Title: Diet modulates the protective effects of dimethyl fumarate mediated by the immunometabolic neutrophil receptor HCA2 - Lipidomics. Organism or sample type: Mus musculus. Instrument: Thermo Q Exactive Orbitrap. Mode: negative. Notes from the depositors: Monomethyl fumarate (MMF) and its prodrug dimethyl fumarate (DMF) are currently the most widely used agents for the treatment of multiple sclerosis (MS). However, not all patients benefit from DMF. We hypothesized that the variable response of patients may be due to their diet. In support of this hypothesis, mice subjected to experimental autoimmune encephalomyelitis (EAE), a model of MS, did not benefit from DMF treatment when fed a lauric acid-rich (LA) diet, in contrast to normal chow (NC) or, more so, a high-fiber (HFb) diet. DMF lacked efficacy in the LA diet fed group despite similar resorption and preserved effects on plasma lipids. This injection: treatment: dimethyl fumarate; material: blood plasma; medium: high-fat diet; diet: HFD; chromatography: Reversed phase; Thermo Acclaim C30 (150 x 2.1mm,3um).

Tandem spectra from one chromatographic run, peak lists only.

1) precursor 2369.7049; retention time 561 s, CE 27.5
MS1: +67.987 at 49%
large, >20%: 279.233, 281.249, 768.555
small, <20%: 201.880, 255.234, 280.238, 296.255, 381.469, 411.122, 506.325, 742.545, 743.540, 769.559, 949.952, 2020.100

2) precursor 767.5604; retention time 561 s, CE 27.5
large, >20%: 241.218, 288.293
small, <20%: 91.976, 255.234, 256.238, 281.250, 288.325, 303.234, 304.238, 496.268, 718.469, 756.140, 767.556

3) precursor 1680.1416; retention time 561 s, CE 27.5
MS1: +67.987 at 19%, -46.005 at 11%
large, >20%: 139.968, 182.443, 185.550, 186.004, 214.186, 266.115, 279.233, 318.707, 426.231, 1198.555

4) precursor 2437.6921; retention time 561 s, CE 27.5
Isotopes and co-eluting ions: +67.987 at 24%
large, >20%: 279.233, 349.447, 359.315, 388.073, 929.420, 1247.455, 2227.756
small, <20%: 187.664, 208.982

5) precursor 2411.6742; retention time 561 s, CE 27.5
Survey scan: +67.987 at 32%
large, >20%: 193.299, 197.071, 235.405, 279.233, 461.841, 516.323, 1457.898

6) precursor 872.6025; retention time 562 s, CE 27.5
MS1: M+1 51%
large, >20%: 89.025, 91.975, 112.987
small, <20%: 92.923, 197.805

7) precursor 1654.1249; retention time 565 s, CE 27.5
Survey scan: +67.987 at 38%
large, >20%: 164.409, 211.207, 231.268, 279.232, 280.340, 311.120, 381.164, 536.797, 680.670, 746.950, 957.303, 1219.775, 1274.590, 1354.652
small, <20%: 122.723, 132.720

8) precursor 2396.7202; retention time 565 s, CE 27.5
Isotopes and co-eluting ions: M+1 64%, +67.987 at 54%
large, >20%: 279.233, 281.250, 768.554, 2053.485
small, <20%: 167.136, 172.550, 177.668, 199.237, 211.381, 392.353

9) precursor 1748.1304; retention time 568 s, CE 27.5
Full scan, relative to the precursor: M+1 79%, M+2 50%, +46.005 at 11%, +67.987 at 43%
large, >20%: 136.678, 145.543, 158.832, 193.581, 242.797, 245.522, 525.804, 923.897

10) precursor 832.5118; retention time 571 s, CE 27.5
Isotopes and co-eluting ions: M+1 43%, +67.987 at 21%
large, >20%: 91.976, 259.243, 279.232, 281.248, 283.173, 303.233
small, <20%: 123.969, 176.174, 274.764, 378.982

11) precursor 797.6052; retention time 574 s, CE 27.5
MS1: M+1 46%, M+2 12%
large, >20%: 241.218, 288.293
small, <20%: 91.975, 168.044, 466.296, 737.583

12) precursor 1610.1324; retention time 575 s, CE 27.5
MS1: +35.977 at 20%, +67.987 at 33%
large, >20%: 255.235, 279.233, 329.249, 742.545, 792.563
small, <20%: 110.937, 151.437, 153.412, 164.903, 188.450, 191.062, 200.723

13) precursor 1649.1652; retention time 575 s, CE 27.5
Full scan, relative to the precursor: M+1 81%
large, >20%: 200.207, 255.827, 622.529, 679.340, 745.771, 759.661, 847.647, 854.413, 1577.149

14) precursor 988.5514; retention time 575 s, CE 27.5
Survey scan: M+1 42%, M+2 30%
large, >20%: 91.972, 91.978, 96.013, 112.987, 403.376, 529.982

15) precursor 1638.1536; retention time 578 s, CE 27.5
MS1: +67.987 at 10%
large, >20%: 241.013, 283.264, 303.233, 885.551
small, <20%: 152.997, 223.002, 255.234, 259.244, 279.233, 297.039, 305.249, 329.249, 419.259, 581.309, 599.319, 886.552

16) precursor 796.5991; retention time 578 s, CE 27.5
large, >20%: 241.218, 287.286
small, <20%: 91.975, 168.044, 466.292, 736.579

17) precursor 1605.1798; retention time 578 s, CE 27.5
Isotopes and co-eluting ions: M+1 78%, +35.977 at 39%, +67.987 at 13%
large, >20%: 241.217, 255.234, 288.293, 329.249, 737.581, 792.558
small, <20%: 121.282, 185.913, 198.983, 231.114, 285.259, 287.287, 288.262, 306.038, 436.746, 480.314, 591.762, 881.427

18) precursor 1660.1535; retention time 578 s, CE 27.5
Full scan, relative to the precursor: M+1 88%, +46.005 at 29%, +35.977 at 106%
large, >20%: 255.233, 329.249, 792.552
small, <20%: 156.836, 170.778, 178.712, 194.258, 197.563, 224.070, 285.259, 480.309, 486.208, 724.116, 1101.280, 1208.872, 1314.481

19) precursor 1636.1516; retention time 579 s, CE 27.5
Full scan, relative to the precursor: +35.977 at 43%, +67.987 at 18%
large, >20%: 255.234, 279.234, 305.248, 329.249, 480.312, 768.563, 792.557
small, <20%: 129.436, 230.035, 245.229, 264.641, 281.249, 285.260, 387.388, 676.997, 1214.349

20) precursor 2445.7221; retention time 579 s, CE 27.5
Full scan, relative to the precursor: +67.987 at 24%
large, >20%: 283.264, 303.234, 885.552, 886.557
small, <20%: 221.705, 233.086, 241.013, 255.233, 276.256, 303.675, 342.336, 419.259, 430.623, 581.310, 621.195, 638.111, 679.711, 1295.756, 2005.554

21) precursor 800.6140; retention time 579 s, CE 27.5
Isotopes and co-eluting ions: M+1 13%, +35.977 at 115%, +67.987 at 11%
large, >20%: 91.975, 241.218, 242.221, 288.292, 289.296, 290.299, 291.303
small, <20%: 120.899, 152.862, 154.114, 195.109, 243.224, 274.904, 468.298, 740.588

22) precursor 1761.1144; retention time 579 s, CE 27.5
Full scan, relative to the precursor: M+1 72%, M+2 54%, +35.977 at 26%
large, >20%: 303.233, 885.551
small, <20%: 136.998, 143.071, 146.622, 150.857, 158.970, 200.345, 241.013, 283.265, 457.467, 581.306, 729.443, 1318.282

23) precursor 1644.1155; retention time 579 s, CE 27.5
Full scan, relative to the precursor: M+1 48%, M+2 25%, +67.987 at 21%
large, >20%: 241.012, 283.264, 303.233, 885.551, 886.556
small, <20%: 134.046, 138.448, 140.637, 163.858, 165.687, 236.976, 252.603, 304.236, 354.414, 396.830, 419.256, 493.204, 540.285, 581.306, 609.252, 1328.518

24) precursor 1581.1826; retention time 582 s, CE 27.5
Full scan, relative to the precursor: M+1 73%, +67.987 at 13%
large, >20%: 232.945, 241.218, 255.233, 279.234, 288.294, 305.249, 306.255, 314.983, 360.195, 723.157, 737.585, 768.566, 793.949, 995.914, 1321.740, 1414.826
small, <20%: 157.599, 161.846, 172.724

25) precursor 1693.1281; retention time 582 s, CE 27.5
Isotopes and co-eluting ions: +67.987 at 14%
large, >20%: 241.012, 283.264, 303.233, 419.258, 885.551, 886.554
small, <20%: 152.997, 223.002, 242.017, 259.023, 283.293, 284.267, 297.039, 304.238, 315.050, 394.474, 420.262, 439.230, 581.311, 582.315, 599.323, 601.281, 867.360

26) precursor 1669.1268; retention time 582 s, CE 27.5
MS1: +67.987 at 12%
large, >20%: 241.013, 283.265, 303.233, 885.551
small, <20%: 152.997, 218.393, 223.003, 297.039, 346.471, 419.260, 439.225, 581.308, 599.325, 748.598, 748.939, 767.893

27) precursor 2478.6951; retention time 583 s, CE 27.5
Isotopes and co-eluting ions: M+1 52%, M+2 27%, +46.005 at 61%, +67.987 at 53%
large, >20%: 241.012, 283.265, 303.234, 822.497, 885.545, 886.555, 1347.153
small, <20%: 284.266, 328.533, 382.194, 394.840, 419.252, 823.424, 876.382, 1291.293, 2149.513

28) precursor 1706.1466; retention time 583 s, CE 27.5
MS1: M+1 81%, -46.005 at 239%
large, >20%: 283.263, 885.541
small, <20%: 166.613, 168.006, 179.512, 241.014, 257.442, 274.802, 303.234, 406.535, 419.257

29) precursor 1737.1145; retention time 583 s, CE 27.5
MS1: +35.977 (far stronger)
large, >20%: 283.264, 303.234, 885.547, 886.549
small, <20%: 121.492, 129.010, 139.228, 141.010, 177.101, 200.869, 241.012, 259.448, 290.629, 303.906, 771.891, 1096.095

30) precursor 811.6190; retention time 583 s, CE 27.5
large, >20%: 303.233, 304.237
small, <20%: 91.974, 168.045, 224.070, 241.218, 259.243, 260.247, 288.293, 446.305, 447.309, 464.316, 465.317, 751.550

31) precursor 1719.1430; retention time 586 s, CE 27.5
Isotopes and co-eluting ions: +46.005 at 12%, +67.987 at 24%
large, >20%: 241.012, 283.265, 303.233, 885.552
small, <20%: 139.414, 149.101, 152.996, 205.861, 223.001, 419.257, 477.029, 516.378, 581.312, 759.015

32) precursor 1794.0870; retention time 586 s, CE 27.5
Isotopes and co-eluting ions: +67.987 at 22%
large, >20%: 283.265, 885.552
small, <20%: 125.499, 152.996, 241.012, 303.233, 419.258, 670.120, 1120.282, 1135.064

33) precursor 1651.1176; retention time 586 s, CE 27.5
large, >20%: 241.012, 283.266, 303.233, 363.436, 532.396, 581.313, 885.548, 886.554, 993.168
small, <20%: 115.240, 136.048, 189.540, 314.421, 368.849, 381.768

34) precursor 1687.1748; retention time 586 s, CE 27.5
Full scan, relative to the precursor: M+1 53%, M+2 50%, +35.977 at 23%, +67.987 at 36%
large, >20%: 175.470, 228.842, 329.249, 368.253, 368.760, 492.055, 1206.959
small, <20%: 116.890, 149.367

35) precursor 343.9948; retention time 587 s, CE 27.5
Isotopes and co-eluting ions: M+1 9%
large, >20%: 91.978, 256.016, 300.003, 343.996
small, <20%: 63.032

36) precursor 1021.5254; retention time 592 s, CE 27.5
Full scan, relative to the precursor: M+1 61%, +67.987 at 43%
large, >20%: 91.977, 283.264, 303.234, 581.311, 885.540, 910.550, 929.684
small, <20%: 76.911, 80.042, 112.987, 128.004

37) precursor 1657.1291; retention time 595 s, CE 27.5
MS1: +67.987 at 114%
large, >20%: 241.013, 283.264, 861.550, 1290.777
small, <20%: 208.852, 233.550, 244.296, 279.234, 299.181, 314.539, 340.046, 366.328, 419.260, 503.776, 540.314, 875.390

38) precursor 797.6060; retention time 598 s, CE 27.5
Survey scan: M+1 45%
large, >20%: 241.218, 288.293
small, <20%: 91.973, 168.044, 466.296, 737.586

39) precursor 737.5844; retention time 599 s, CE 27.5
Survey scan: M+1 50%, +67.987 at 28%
large, >20%: 241.218, 288.293
small, <20%: 91.974, 137.851, 238.053, 245.901, 459.281, 497.095, 535.757, 627.447

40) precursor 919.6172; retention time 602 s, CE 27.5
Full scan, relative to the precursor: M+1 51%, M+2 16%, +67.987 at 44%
large, >20%: 112.987
small, <20%: 68.894, 91.978, 118.124, 125.135, 241.012, 791.606, 861.549

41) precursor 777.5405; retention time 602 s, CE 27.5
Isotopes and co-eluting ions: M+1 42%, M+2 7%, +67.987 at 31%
large, >20%: 241.218, 288.293
small, <20%: 91.972, 91.978, 203.178, 287.286, 517.478, 548.967, 629.814, 653.333, 709.557

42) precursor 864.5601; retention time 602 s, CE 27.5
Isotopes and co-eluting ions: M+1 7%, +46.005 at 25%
large, >20%: 91.977, 331.266, 864.560
small, <20%: 284.268, 624.588

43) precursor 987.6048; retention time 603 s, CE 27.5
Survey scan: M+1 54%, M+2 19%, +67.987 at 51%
large, >20%: 91.973, 112.987, 345.885, 730.332
small, <20%: 124.042, 214.262

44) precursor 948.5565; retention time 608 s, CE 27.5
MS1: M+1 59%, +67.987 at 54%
large, >20%: 91.977, 112.987
small, <20%: 95.939, 130.010, 132.997, 327.036, 345.209, 487.759, 775.940

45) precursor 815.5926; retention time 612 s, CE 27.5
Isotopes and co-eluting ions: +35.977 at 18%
large, >20%: 91.974, 303.234, 304.236, 305.241, 306.243, 468.339
small, <20%: 86.007, 101.981, 219.942, 572.328

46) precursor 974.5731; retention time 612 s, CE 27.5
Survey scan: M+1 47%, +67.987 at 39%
large, >20%: 91.978, 112.987
small, <20%: 190.861, 404.790, 458.752, 644.497, 780.013

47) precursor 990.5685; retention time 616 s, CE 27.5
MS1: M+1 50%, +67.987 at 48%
large, >20%: 91.974, 112.987
small, <20%: 162.056, 574.349, 801.090

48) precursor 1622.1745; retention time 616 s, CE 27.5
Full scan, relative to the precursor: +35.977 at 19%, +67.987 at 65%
large, >20%: 150.751, 165.140, 178.558, 274.194, 303.233, 307.293, 331.264, 331.774, 408.785, 839.282, 1122.399

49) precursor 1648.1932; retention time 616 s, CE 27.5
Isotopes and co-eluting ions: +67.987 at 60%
large, >20%: 233.396, 284.917, 297.951, 303.232, 328.006, 331.265, 794.572, 956.290
small, <20%: 124.305, 145.688, 164.072

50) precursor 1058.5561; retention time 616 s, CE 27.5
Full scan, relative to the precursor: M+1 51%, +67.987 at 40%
large, >20%: 91.972, 91.979, 112.987
small, <20%: 342.906, 918.278

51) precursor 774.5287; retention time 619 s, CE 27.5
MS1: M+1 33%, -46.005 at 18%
large, >20%: 255.233, 281.249
small, <20%: 69.904, 91.978, 118.954, 279.230, 331.265, 337.911, 387.061, 617.130
